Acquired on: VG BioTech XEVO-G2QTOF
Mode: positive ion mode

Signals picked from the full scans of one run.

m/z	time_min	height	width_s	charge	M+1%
90.503	6.27	1.3e2	4	-	-
609.165	6.27	2.6e2	2	-	-
527.192	6.27	1.5e2	3	-	-
130.969	6.27	1.2e2	6	-	-
171.138	6.27	1.6e2	4	-	-
128.951	6.28	1.9e2	2	-	-
295.228	6.28	2.5e2	5	-	-
616.285	6.28	1.8e2	2	1	52
197.152	6.28	1.1e2	3	-	-
1082.472	6.29	1.9e2	4	-	-
483.232	6.29	1.3e2	5	-	-
153.125	6.29	2.1e2	3	-	-
745.313	6.30	2.3e2	5	-	-
223.169	6.30	1.2e2	6	-	-
689.351	6.30	2.8e2	2	-	-
405.285	6.30	1.8e2	3	-	-
616.301	6.30	1.6e2	3	-	-
746.306	6.30	1.4e2	2	-	-
453.254	6.31	1.7e2	5	-	-
190.955	6.31	1.5e2	3	-	-
133.102	6.31	1.3e2	4	-	-
545.211	6.32	3.6e2	5	-	-
545.230	6.32	3.0e2	5	-	-
121.101	6.32	2.0e2	4	-	-
573.261	6.32	1.8e2	4	-	-
947.662	6.32	1.3e2	5	-	-
1092.314	6.32	1.1e2	4	-	-
169.978	6.35	2.4e2	8	-	-
441.290	6.35	1.9e2	5	-	-
579.189	6.35	1.3e2	5	-	-
113.016	6.35	1.1e2	5	-	-
110.018	6.36	2.2e2	6	-	-
130.048	6.36	1.1e2	7	-	-
708.340	6.36	1.1e2	3	-	-
537.202	6.37	1.7e2	2	-	-
593.190	6.37	1.5e2	2	-	-
111.520	6.37	1.8e2	2	-	-
593.208	6.37	1.3e2	1	-	-
481.216	6.38	2.8e2	4	-	-
224.166	6.38	2.2e2	2	-	-
